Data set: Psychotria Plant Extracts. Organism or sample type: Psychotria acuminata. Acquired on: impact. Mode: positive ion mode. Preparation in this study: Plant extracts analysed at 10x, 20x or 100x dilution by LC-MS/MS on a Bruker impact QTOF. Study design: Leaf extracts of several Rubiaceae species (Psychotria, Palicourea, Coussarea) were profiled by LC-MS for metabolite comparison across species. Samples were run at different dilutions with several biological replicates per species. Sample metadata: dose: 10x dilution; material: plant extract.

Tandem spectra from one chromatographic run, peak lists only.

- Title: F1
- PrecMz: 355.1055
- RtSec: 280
m/z (Th)	int
107.0511	5
111.0082	4
117.0345	25
119.0457	3
120.1340	3
122.9535	3
133.0322	3
135.0440	32
135.1363	3
136.0503	10
145.0298	22
146.0607	3
147.0462	3
149.0513	3
152.8930	4
155.0768	3
157.0928	3
163.0401	100
164.0419	20
167.0081	3
167.9894	3
181.0448	3
181.9931	3
185.0154	3
200.9880	3
203.0275	3
216.9922	3
221.0379	4
231.0254	3
244.0547	3
258.1317	3
261.9927	3
263.9842	3
277.9693	3
281.0876	3
297.9912	3

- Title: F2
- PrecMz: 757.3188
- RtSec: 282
m/z (Th)	int
109.1000	2
135.0804	8
153.0907	10
181.0859	15
199.0971	100
200.1003	11
217.1050	10
401.1408	6

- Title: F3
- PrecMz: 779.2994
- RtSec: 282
m/z (Th)	int
239.0872	12
383.1302	8
401.1417	100
402.1431	18
403.1434	6
417.1064	3

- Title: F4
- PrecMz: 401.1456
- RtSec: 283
m/z (Th)	int
97.0284	10
98.9770	10
110.9775	17
114.1015	10
116.9896	12
124.9433	11
126.1386	9
147.0186	11
158.9919	9
164.0752	10
168.8780	11
169.0074	11
172.0714	9
179.0411	10
185.0379	12
192.1017	9
194.7840	10
201.0050	14
203.0652	10
205.0232	10
219.0189	9
222.0773	9
239.0910	100
240.0917	19
255.0527	11
255.1156	11
282.1125	11
307.1444	10
328.0758	9
353.1332	11
355.9401	9
369.0865	10
373.0838	11
373.1107	9
383.1311	42
387.1002	10

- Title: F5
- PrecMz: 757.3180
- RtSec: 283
m/z (Th)	int
107.0861	2
109.1035	3
125.0634	2
135.0817	8
153.0917	8
181.0866	19
199.0560	2
199.0968	100
200.0984	19
217.1062	10
383.1371	3
401.1424	4

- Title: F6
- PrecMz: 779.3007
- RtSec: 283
m/z (Th)	int
114.9492	2
116.1451	2
118.0639	2
179.0730	2
185.0363	3
199.0958	5
221.0811	3
237.0754	2
239.0878	17
240.0889	4
242.0968	2
259.0887	2
295.1704	3
312.9267	2
317.1126	2
337.6545	2
363.0495	2
366.1277	2
373.0761	2
383.1306	5
384.1358	5
387.1611	3
390.1903	2
392.7341	3
396.2008	2
399.0873	2
401.1410	100
402.1444	15
403.1481	7
415.2173	2
417.1024	3
419.0994	3
435.1030	3
465.0865	2
533.0472	2

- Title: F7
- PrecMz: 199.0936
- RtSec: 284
m/z (Th)	int
95.0895	4
97.9304	4
103.0532	5
106.8807	3
107.0854	4
112.0087	3
114.0506	3
117.0551	3
127.0543	7
127.9309	3
128.0510	13
130.0660	6
131.0700	3
133.0506	3
140.0506	3
144.0521	3
144.0811	9
145.0655	4
151.0407	4
152.0489	7
153.0574	7
154.0654	100
155.0648	15
164.8214	3
169.0773	3
171.0880	3
178.9532	3
179.0595	13
180.0693	7
181.0758	88
182.0771	7

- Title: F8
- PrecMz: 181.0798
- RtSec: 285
m/z (Th)	int
101.0390	6
102.0438	5
103.0557	13
104.0642	5
104.9451	5
108.0506	5
113.0410	6
114.0314	5
115.0367	6
117.0576	5
118.0382	5
121.0257	6
125.0346	5
126.0439	12
127.0554	25
128.0491	21
128.1133	5
128.9617	5
130.0650	12
131.0497	5
140.0503	11
141.0597	8
145.0636	11
146.0664	5
152.0500	7
153.0556	17
154.0639	100
155.0634	26
162.0329	7
166.0476	5
171.0551	5
178.0465	6
179.0603	14
181.0760	12

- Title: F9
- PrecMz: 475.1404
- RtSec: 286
m/z (Th)	int
102.9243	8
107.0537	8
123.0816	13
126.9177	11
154.0891	9
160.0830	8
163.0420	10
176.9621	11
178.0944	11
179.0732	8
181.0745	15
182.0094	10
192.9662	8
196.0919	7
204.1380	7
205.0760	29
206.0754	20
216.0189	8
216.2618	8
225.0479	9
239.0440	7
247.9382	11
248.9075	8
249.0617	100
250.0655	22
251.0788	8
251.1008	7
255.0618	11
267.0751	7
306.1096	10
307.0505	10
321.2089	7
341.1013	8
379.0355	7
427.1401	7
463.0631	9

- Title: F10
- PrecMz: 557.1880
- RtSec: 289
m/z (Th)	int
97.0285	13
151.1190	16
161.0590	14
169.0411	16
170.9928	15
179.0716	46
189.0438	14
189.0958	16
196.9902	13
233.0781	16
245.0286	13
251.0776	14
255.0331	13
265.0607	14
265.1173	13
266.0677	12
278.9392	13
280.8638	15
281.0984	16
282.1069	22
297.0946	30
299.1015	29
302.0836	14
308.1150	15
320.0328	15
331.0978	23
358.1101	21
412.1774	18
427.0895	28
505.9499	14
525.1562	100
526.1577	51
528.1467	13
529.2358	13
541.1917	18
553.5090	13

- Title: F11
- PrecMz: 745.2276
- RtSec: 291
m/z (Th)	int
114.9750	8
148.9156	9
162.9972	8
165.0977	9
177.0655	9
179.0360	10
274.1224	9
278.1085	15
279.1071	11
291.1129	16
292.1101	9
293.0464	11
303.1091	15
305.1294	13
309.0874	14
315.1161	15
319.0975	10
326.1071	9
332.1182	12
347.0915	9
349.1162	15
359.0988	23
360.1051	14
363.1360	13
364.1392	22
365.1540	11
377.1116	33
378.1213	34
391.1269	11
392.1274	26
469.1410	17
571.1680	25
643.1818	16
667.2007	10
699.2125	23
745.2253	100

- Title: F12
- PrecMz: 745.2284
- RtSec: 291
m/z (Th)	int
151.0375	10
251.1295	8
259.1203	8
265.0944	11
278.1040	13
291.1140	20
303.1157	10
304.1223	14
305.1246	9
306.1377	10
309.0950	8
315.1045	10
319.1419	13
323.0953	8
331.1097	9
332.1145	14
334.1202	8
359.0958	8
360.1106	16
363.1340	30
364.1439	11
374.1295	8
375.1294	9
376.1353	8
377.1114	29
378.1161	12
391.1287	17
392.1331	32
393.1351	17
469.1345	9
469.1480	8
571.1741	14
597.1899	9
699.2023	8
700.2264	14
745.2266	100

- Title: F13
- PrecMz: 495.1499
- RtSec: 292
m/z (Th)	int
97.0247	7
117.0341	6
135.0417	7
143.0865	6
145.0318	14
150.0568	9
151.1192	8
153.0508	6
162.9286	7
163.0391	100
164.0489	7
165.0414	6
170.9954	8
174.0199	6
176.0896	6
185.0195	12
199.0742	8
203.0591	6
217.0559	7
225.0839	8
235.0576	6
250.9500	9
263.0348	6
275.1664	6
289.8100	7
293.1570	6
307.0891	6
325.0938	6
330.0693	6
335.0707	6
336.6501	8
347.0738	27
365.0818	10
379.1792	7
493.1351	6
495.1458	20

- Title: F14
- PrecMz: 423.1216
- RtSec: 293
m/z (Th)	int
154.0637	11
170.0935	11
181.0776	23
182.0824	22
197.0787	12
217.0870	13
220.0746	13
231.0833	13
233.0703	10
242.0807	22
243.0920	86
245.1081	17
247.0899	12
255.0970	14
261.1012	16
271.0846	60
272.0876	20
273.0974	14
277.0974	23
281.0647	12
284.0418	10
288.0906	11
289.0948	15
299.0831	57
303.0791	12
303.1142	11
313.1022	13
329.0942	11
349.1223	12
371.0229	13
377.1154	21
378.1183	20
379.1133	13
395.1255	100
396.1299	11
423.1198	16

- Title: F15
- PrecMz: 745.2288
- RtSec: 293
m/z (Th)	int
123.1149	15
144.0380	14
187.9156	16
199.0658	13
228.0810	21
238.2724	15
243.0209	16
249.0660	16
278.1013	25
291.1128	30
292.1155	28
293.0430	13
298.7860	16
303.1129	20
305.1235	14
315.1098	18
319.1353	17
333.1255	46
349.1561	24
359.0979	21
360.1172	21
361.1147	20
362.1164	19
363.1342	24
364.1339	25
377.1124	42
378.1201	22
379.1172	20
391.1258	17
392.1426	33
393.1393	30
458.1216	14
643.1995	21
667.1912	22
699.2068	17
745.2206	100

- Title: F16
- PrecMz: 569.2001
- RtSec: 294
m/z (Th)	int
97.0894	6
101.8610	8
102.1042	7
113.9742	6
128.0730	6
144.8824	7
160.0758	100
161.0807	18
174.8163	6
175.0453	6
181.0710	7
182.8053	6
184.0772	47
184.1019	6
203.0856	19
204.0871	9
214.0783	7
226.0873	7
239.0134	7
243.1100	6
244.1080	7
245.0904	7
248.1578	8
263.1035	16
272.1571	6
273.1068	7
281.0410	8
305.1101	7
314.1219	7
317.0742	7
336.0406	6
402.2100	7
462.0748	7
490.5795	9
514.1942	7
552.7233	8

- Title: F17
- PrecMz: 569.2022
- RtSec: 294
m/z (Th)	int
101.0691	7
127.1713	9
131.0701	7
139.1288	9
148.0788	7
157.0456	8
159.0793	9
160.0768	100
161.0783	22
172.0765	6
177.1051	7
184.0770	18
187.0870	7
201.0814	8
202.0867	20
203.0363	8
203.0847	14
204.0813	7
226.0822	21
229.1479	10
239.0749	7
240.1007	7
245.0822	7
246.0997	8
253.0665	9
263.1012	28
268.0821	7
270.0073	7
272.1405	7
287.0969	7
298.1257	8
305.1668	9
313.1383	10
323.0487	13
379.1946	10
412.1777	8

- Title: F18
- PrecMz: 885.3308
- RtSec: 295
m/z (Th)	int
144.0812	23
157.0830	11
163.0343	10
165.0574	11
170.1082	23
232.0797	10
247.0991	12
265.0495	10
266.1264	9
282.1056	16
283.1201	14
283.8908	12
290.1231	11
296.0571	10
320.2823	11
321.1417	10
333.1570	10
334.1450	17
340.1537	29
352.1530	10
377.3868	11
389.8881	13
423.0942	11
459.0889	12
475.5712	11
495.1435	26
514.2029	100
515.1998	42
530.9683	12
531.2284	32
532.2189	13
532.2551	10
568.1297	10
708.1077	10
723.2539	14
885.3251	23

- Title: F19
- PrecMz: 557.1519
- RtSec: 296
m/z (Th)	int
103.0353	15
109.0298	14
127.0314	11
151.0346	21
159.0007	17
166.0912	11
193.0823	11
207.0591	15
233.0372	25
243.0268	11
244.1264	11
251.0504	35
268.0895	15
269.0628	14
281.1042	15
285.0918	14
307.0504	15
311.0688	20
317.1234	11
329.0845	100
330.0812	15
337.1245	34
347.0914	40
381.1209	13
399.1239	96
400.1248	21
413.1078	18
451.1668	13
495.1359	16
496.1544	16
497.1352	13
513.1543	47
514.1537	14
539.1450	17
540.1370	18
557.1461	89

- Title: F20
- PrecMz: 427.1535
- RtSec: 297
m/z (Th)	int
180.0692	43
181.0766	60
182.0830	33
199.0870	19
205.0780	19
206.0818	20
226.0742	28
233.0711	19
233.1077	100
235.0850	15
243.0894	19
244.0977	21
245.1079	16
247.1220	32
257.1095	39
259.0870	45
260.0932	16
261.1026	50
273.1003	17
275.0800	18
275.1178	47
285.1029	20
289.0606	32
289.0992	27
303.1154	23
307.1430	18
313.0972	21
331.1055	69
332.1071	20
349.1182	27
359.1017	27
363.1330	81
364.1365	14
377.1134	17
399.1511	14
409.1393	16

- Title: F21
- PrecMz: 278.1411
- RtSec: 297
m/z (Th)	int
97.9955	3
101.0771	3
104.0506	12
105.0545	4
107.0517	3
109.0333	4
116.0487	3
120.0804	3
121.0510	5
128.0526	3
130.0672	6
132.0444	4
134.0610	6
138.0487	3
139.0748	3
150.0275	3
150.0530	3
154.0640	3
163.0174	4
164.0715	100
164.1171	3
165.0744	12
166.0770	3
167.0677	3
171.0604	3
178.0865	3
179.0599	5
182.0874	4
218.9041	3
221.0293	3
221.0708	3

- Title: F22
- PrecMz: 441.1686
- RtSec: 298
m/z (Th)	int
163.0411	21
165.0534	27
180.0689	44
181.0762	49
182.0816	32
209.0714	25
226.0750	25
233.1078	39
237.0652	20
245.1075	21
246.1152	30
257.1067	21
259.1195	31
261.0664	34
261.1022	35
263.0786	23
275.1166	21
287.1162	22
289.0591	100
289.0960	92
290.0646	23
290.1039	38
303.1075	21
331.1064	41
333.0865	20
345.1247	19
359.1018	64
360.1078	24
363.1321	47
365.1152	25
377.1158	31
391.1297	79
392.1340	24
405.1430	19
409.1378	78
410.1455	26

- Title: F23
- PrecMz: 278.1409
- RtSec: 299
m/z (Th)	int
96.0820	7
104.0500	15
105.0513	9
108.0486	8
111.0146	9
115.0497	8
121.0633	8
122.0615	11
123.0464	9
132.0471	7
134.0606	11
136.0496	11
139.0373	9
143.0721	21
144.0785	10
150.0554	7
154.0694	7
164.0701	100
165.0712	16
167.9123	9
178.9294	7
179.1132	10
182.0847	9
185.9183	11
190.0907	8
201.0080	7
204.1069	11
228.0526	8
234.0912	7
235.0788	8
247.1304	10
259.1114	10
260.0189	8
262.1123	14
269.1087	8
274.2591	9

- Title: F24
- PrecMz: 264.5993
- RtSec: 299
m/z (Th)	int
95.0619	26
103.0556	16
110.9790	10
112.0235	10
121.0494	10
130.0665	16
132.0483	16
145.0740	17
152.8440	10
153.0589	13
154.0660	39
164.0722	59
165.0721	12
166.0811	18
177.0770	12
179.0589	10
180.0703	38
181.0763	100
182.0768	20
189.0850	10
189.9837	10
195.0507	9
198.1016	14
199.0869	42
206.0820	12
209.0757	19
210.0708	13
214.0898	11
221.0608	10
232.0949	10
234.0972	10
235.0834	19
236.0810	10
256.0832	10
257.0928	10

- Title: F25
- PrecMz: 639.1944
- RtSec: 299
m/z (Th)	int
115.0027	10
137.1336	11
163.0433	17
164.0814	11
168.1161	12
182.0740	10
222.0039	10
223.0222	16
225.0808	13
226.0283	11
237.0726	12
249.0646	20
269.3079	10
291.0445	11
292.0062	12
306.0888	10
314.0864	12
323.0702	10
327.0883	12
344.0152	13
367.0960	11
377.8083	11
383.1251	16
384.1443	12
405.0848	11
414.9786	10
477.1385	21
509.1358	24
510.1060	10
609.1829	12
613.6119	11
616.3809	15
617.3745	11
618.2896	10
637.5499	14
639.1872	100

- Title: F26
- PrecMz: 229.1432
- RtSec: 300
m/z (Th)	int
97.0598	5
97.0735	6
103.0557	23
107.0433	8
109.1332	7
110.0708	5
113.1193	6
116.0646	6
117.0603	6
121.0639	15
122.0330	6
127.0543	9
127.9219	5
130.0693	5
134.0341	10
137.0625	5
140.0481	6
142.9649	5
144.0736	6
149.0590	10
150.0730	7
153.0545	8
154.0658	58
155.0655	18
161.8732	6
164.0701	6
173.0809	7
181.0145	5
181.0759	100
182.0788	18
183.0768	6
193.0518	6
199.0861	17
200.0898	8
216.0773	5
229.1416	6

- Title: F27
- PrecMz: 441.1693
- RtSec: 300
m/z (Th)	int
145.0595	19
163.0396	38
165.0539	19
168.0721	20
181.0753	50
182.0832	31
199.0833	25
209.0732	19
219.0990	19
226.0705	21
227.0779	22
233.1068	37
237.0622	30
240.0883	19
245.1078	20
257.1035	23
259.1288	25
260.0978	21
261.0995	34
275.1200	61
287.1222	23
289.0566	59
289.0956	37
290.0657	19
290.1032	51
303.1139	27
321.1247	34
331.1047	59
349.1184	20
359.0973	54
363.1309	69
365.1186	33
377.1172	24
391.1276	36
409.1360	100
441.1697	20

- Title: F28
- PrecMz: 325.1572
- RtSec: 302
m/z (Th)	int
95.0604	3
104.0479	3
107.0433	5
108.0815	3
108.9253	4
112.0547	3
115.0559	10
117.0684	7
118.0706	4
127.0535	3
132.0447	4
136.9050	3
143.0735	15
144.0448	5
144.0808	100
145.0854	12
154.0741	3
163.0417	6
165.0488	4
165.1204	3
166.0834	3
180.0838	3
184.1663	4
189.0984	3
191.0961	4
193.0905	5
202.1324	5
210.1243	3
241.0048	3
247.1262	3
248.0922	4
261.0947	4
265.1022	4
291.1103	4
307.1378	10
321.1551	5

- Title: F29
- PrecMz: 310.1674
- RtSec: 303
m/z (Th)	int
99.9516	4
106.0658	8
109.0853	4
110.9726	5
116.0207	5
124.9522	4
130.0670	4
137.0505	5
138.0524	4
145.9429	4
146.0632	5
151.0642	7
156.0170	5
160.0375	4
164.0703	54
165.0779	9
166.0493	26
166.0865	72
167.0592	8
167.0918	8
169.0350	5
174.0773	5
184.0340	4
187.0432	4
196.0973	100
196.9594	5
197.1037	7
198.1035	12
202.0200	5
205.8873	5
211.0572	4
228.0811	5
236.0907	4
248.0839	4
254.1025	4
310.1630	26

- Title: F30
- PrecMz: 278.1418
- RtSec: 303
m/z (Th)	int
102.1020	3
104.0493	5
105.0634	3
106.0697	3
108.0567	3
114.1291	3
115.0495	3
120.0777	3
122.0591	3
122.9005	3
134.0594	6
145.0667	4
150.0638	3
158.0972	5
160.0678	3
161.0513	3
162.9740	3
164.0707	100
164.1150	3
165.0734	15
174.0904	3
181.0749	3
194.0985	3
204.0696	6
222.0772	3
224.9850	3
252.1646	3
265.0297	3
269.1018	4
273.1076	3

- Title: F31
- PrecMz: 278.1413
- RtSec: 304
m/z (Th)	int
102.9041	3
104.0496	8
106.0675	3
109.0278	4
114.1058	5
115.9372	4
120.0777	5
121.0673	4
122.0592	4
123.0683	4
129.0861	3
132.0471	4
132.1134	4
134.0579	3
135.0648	4
137.0448	4
142.0905	3
144.0593	4
161.0918	4
162.9436	4
163.9946	5
164.0704	100
165.0704	12
166.0830	5
168.0850	5
187.0950	4
190.1098	5
193.0795	4
195.0536	4
204.1067	3
211.9691	5
220.1217	4
224.9940	5
237.1031	4
261.0595	4
278.1382	16

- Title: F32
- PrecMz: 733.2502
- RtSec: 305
m/z (Th)	int
97.0285	10
133.9314	6
151.0383	8
160.0762	8
165.0524	12
166.0565	10
171.1097	6
227.0793	14
228.7863	7
233.0659	7
238.0878	9
289.0608	15
289.0920	14
290.0643	12
300.1028	6
307.0718	16
315.0887	7
319.0721	7
322.0772	8
331.1101	8
339.0957	15
340.0927	9
340.1534	7
359.1023	37
360.1036	15
363.1266	7
377.1115	37
378.1170	12
379.1477	7
391.1287	68
392.1295	22
409.1385	100
410.1411	39
553.1833	11
571.1890	37
572.1895	11

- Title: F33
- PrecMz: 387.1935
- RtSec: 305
m/z (Th)	int
126.0425	11
139.0395	12
144.0804	100
145.0879	13
146.0608	11
151.0432	16
161.0615	11
170.1023	14
183.0580	11
192.0825	11
193.0817	10
194.1130	10
199.0835	13
199.1161	11
210.0840	11
210.1205	11
221.1239	18
223.0947	11
223.1153	11
223.1439	10
224.1142	10
230.0977	11
232.0158	10
234.0970	10
239.1485	10
250.1114	11
259.0792	11
261.9865	10
267.1475	18
269.1248	12
283.2537	12
294.1525	10
323.1235	10
327.1261	19
341.1232	12
342.1017	11

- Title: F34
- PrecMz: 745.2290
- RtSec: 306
m/z (Th)	int
233.1058	6
247.1187	6
260.0957	6
278.1039	16
286.0980	6
287.1191	7
291.1102	23
303.1121	14
304.1196	19
305.1226	9
315.1139	12
319.1446	6
331.1074	6
332.1133	18
333.1266	12
350.1295	8
359.0999	30
360.1133	19
361.1209	6
363.1368	19
364.1395	8
365.1382	7
377.1159	25
378.1158	10
379.1263	11
387.0940	7
391.1282	8
392.1327	21
409.1333	6
419.1444	6
539.1417	9
699.2173	36
700.2142	8
701.2153	7
728.2066	6
745.2225	100

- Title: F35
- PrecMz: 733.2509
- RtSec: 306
m/z (Th)	int
109.0247	9
209.0704	10
219.9919	7
227.0799	15
242.8655	8
244.0984	8
259.9930	8
281.0840	8
282.1127	10
289.0612	19
289.0962	10
307.0786	9
319.1224	9
321.0862	21
339.1037	10
359.1028	23
360.1124	13
363.1369	15
373.1146	8
373.9879	8
377.1136	30
378.1103	16
391.1291	60
391.2441	8
392.1310	13
409.1349	100
410.1417	39
411.1457	10
418.7249	8
449.4931	9
500.9572	8
539.1626	13
553.1736	9
571.1907	49
572.1951	27
573.2069	8

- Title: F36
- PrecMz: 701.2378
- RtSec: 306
m/z (Th)	int
142.9268	10
193.0630	10
206.0848	13
234.1175	26
247.1191	14
261.1376	12
268.3255	11
269.0922	10
287.1133	13
288.1362	10
289.1398	12
304.1251	23
305.1355	15
306.1322	11
315.1134	36
316.1274	18
317.1943	10
319.1416	12
321.1125	14
321.1589	11
330.1344	20
333.1258	21
334.1296	23
335.1298	11
345.1196	10
347.1376	27
348.1474	25
349.1457	23
527.1793	15
597.3965	10
599.2033	12
653.2211	13
654.2131	13
655.2272	34
699.2166	13
701.2360	100

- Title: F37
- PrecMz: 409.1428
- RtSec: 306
m/z (Th)	int
142.0692	7
180.0938	8
181.0762	10
182.0850	15
191.0688	7
208.1012	10
214.0722	8
217.0757	22
218.0822	17
219.0862	9
232.0920	7
233.1092	10
234.0904	8
245.0704	20
250.0837	18
256.0875	7
258.1086	9
260.0994	12
261.1039	12
262.0749	11
263.0823	23
264.0771	10
273.0947	6
277.0968	100
278.1041	14
285.0998	9
286.0905	8
305.1123	7
313.0956	7
315.1132	7
363.1316	49
381.1450	51
382.1448	14
391.1274	21
392.1283	7
409.1373	23

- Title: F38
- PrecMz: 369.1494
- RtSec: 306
m/z (Th)	int
97.0755	4
98.0959	4
106.0654	6
115.0563	7
117.9908	4
118.0676	35
130.0684	4
138.0509	5
142.0663	8
142.8602	4
143.0741	14
144.0807	39
145.0857	6
146.0604	100
146.0901	7
147.0632	16
148.0340	7
151.0603	5
155.0685	4
160.0797	6
170.0583	15
171.0577	4
182.0810	27
183.0774	6
184.0477	4
188.0722	30
189.0745	8
199.0881	6
206.0962	4
210.1146	4
222.0825	6
235.1275	5
245.0664	4
261.9736	5
263.1182	5
358.1673	5

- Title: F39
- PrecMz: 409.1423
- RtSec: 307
m/z (Th)	int
180.0684	7
181.0731	14
182.0848	11
193.0757	9
207.0898	11
217.0751	15
218.0800	13
219.0916	8
221.0721	6
231.0904	6
232.0982	7
233.0702	7
233.1074	7
245.0689	6
247.0880	7
250.0844	10
251.0963	8
257.1061	15
262.0740	9
263.0832	15
275.1216	6
277.0968	100
278.1017	17
279.1169	8
285.1054	7
286.0873	7
289.0982	8
290.1097	8
321.0887	7
363.1342	27
364.1363	7
381.1440	68
382.1463	10
383.1389	6
391.1284	15
409.1405	15

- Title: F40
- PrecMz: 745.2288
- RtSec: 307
m/z (Th)	int
259.1220	7
260.1151	7
263.0851	6
276.1244	7
278.1102	11
291.1105	15
292.1168	7
303.1147	10
304.1199	11
305.1290	14
306.1340	7
309.0851	7
315.1183	8
331.1066	10
332.1079	8
333.1194	10
359.1015	20
360.1072	15
363.1280	14
376.1466	10
377.1083	6
378.1182	17
379.1276	10
391.1299	12
392.1367	19
393.1400	8
469.1398	6
522.1357	7
571.1691	12
572.1797	6
597.1894	6
643.1688	7
699.2164	22
700.1957	6
700.2303	14
745.2203	100
